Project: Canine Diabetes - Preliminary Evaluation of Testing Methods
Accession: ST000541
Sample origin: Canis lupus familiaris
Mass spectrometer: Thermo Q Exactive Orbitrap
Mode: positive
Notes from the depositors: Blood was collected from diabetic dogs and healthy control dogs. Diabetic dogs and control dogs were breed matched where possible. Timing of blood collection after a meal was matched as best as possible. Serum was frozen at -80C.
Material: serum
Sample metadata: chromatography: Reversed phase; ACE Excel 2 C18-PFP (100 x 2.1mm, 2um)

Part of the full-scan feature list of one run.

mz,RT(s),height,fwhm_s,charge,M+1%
89.507,930,5.4e5,2,-,-
70.991,930,2.0e5,2,-,-
89.008,930,4.7e5,2,-,-
92.503,930,3.3e5,16,-,-
81.520,930,2.5e5,1,-,-
128.118,931,2.0e5,2,-,-
91.008,931,3.6e5,1,-,-
81.520,932,2.6e5,2,-,-
91.008,933,3.1e5,1,-,-
128.118,933,3.1e5,1,-,-
103.086,933,2.6e5,3,-,-
126.102,933,2.4e5,1,-,-
89.008,933,4.5e5,2,-,-
113.070,933,3.9e5,3,-,-
70.991,934,1.9e5,1,-,-
89.008,934,4.4e5,1,-,-
70.991,934,1.9e5,2,-,-
81.520,934,2.7e5,4,-,-
85.076,935,1.1e6,1,-,-
794.605,935,3.3e5,78,-,-
128.118,936,3.2e5,1,-,-
110.023,936,2.4e5,2,-,-
89.507,936,5.8e5,6,-,-
92.503,936,3.2e5,3,-,-
128.118,937,2.8e5,2,-,-
70.991,937,2.1e5,2,-,-
91.008,938,3.7e5,10,-,-
81.520,938,2.6e5,2,-,-
103.086,938,3.2e5,2,-,-
284.910,938,2.4e5,140,-,-
113.070,938,4.2e5,2,-,-
126.102,938,2.4e5,2,-,-
140.082,938,1.7e5,2,-,-
70.991,939,1.9e5,3,-,-
81.520,940,2.4e5,2,-,-
554.175,940,1.1e6,3,1,55
74.060,940,3.2e5,34,-,-
559.130,940,2.6e5,3,1,49
371.100,940,3.4e5,3,1,34
519.138,940,1.9e5,3,-,-
782.565,940,2.5e5,143,-,-
89.008,941,4.5e5,2,-,-
81.520,941,2.3e5,1,-,-
113.070,942,4.6e5,1,-,-
128.118,942,3.5e5,1,-,-
126.102,942,3.2e5,1,-,-
140.082,942,2.1e5,1,-,-
89.507,942,5.4e5,5,-,-
110.989,942,3.3e5,4,-,-
70.991,943,1.8e5,1,-,-
89.008,943,5.2e5,6,-,-
85.076,943,1.2e6,1,-,-
81.520,944,2.5e5,3,-,-
797.630,944,1.9e5,54,-,-
91.008,944,3.3e5,1,-,-
329.246,944,2.2e5,2,1,20
89.507,944,5.5e5,1,-,-
110.023,944,2.6e5,7,-,-
91.008,945,3.4e5,1,-,-
784.583,945,4.3e5,139,-,-
111.051,945,3.1e5,40,-,-
371.357,945,2.2e5,77,-,-
815.630,945,2.0e5,94,-,-
87.092,945,1.7e5,1,-,-
113.070,946,6.1e5,1,-,-
99.055,946,4.5e5,2,-,-
128.118,946,4.0e5,2,-,-
103.086,946,3.2e5,1,-,-
140.082,946,2.1e5,1,-,-
70.991,946,2.1e5,3,-,-
126.102,946,2.7e5,2,-,-
110.989,946,3.1e5,7,-,-
91.008,946,3.7e5,1,-,-
795.609,946,2.0e5,66,-,-
92.503,947,3.3e5,11,-,-
111.051,947,3.2e5,1,-,-
270.278,947,2.5e5,3,-,-
89.507,947,5.1e5,4,-,-
91.008,947,4.0e5,1,-,-
837.616,947,3.9e5,114,-,-
768.589,947,1.8e5,102,-,-
785.587,947,2.2e5,120,-,-
103.086,948,2.4e5,2,-,-
367.188,948,1.6e5,3,1,25
796.625,948,3.7e5,72,-,-
127.111,948,5.2e5,3,-,-
422.289,948,4.9e5,3,1,28
81.520,948,2.2e5,1,-,-
85.076,948,1.1e6,1,-,-
113.070,948,4.6e5,1,-,-
427.244,948,4.0e5,3,1,28
405.262,948,3.1e5,3,1,25
81.520,949,2.4e5,1,-,-
110.023,950,2.5e5,1,-,-
70.991,950,2.0e5,2,-,-
85.076,950,9.0e5,2,-,-
256.915,950,2.2e5,136,-,-
813.616,950,5.7e5,119,-,-
400.341,950,4.0e5,6,-,-
128.118,950,2.3e5,2,-,-
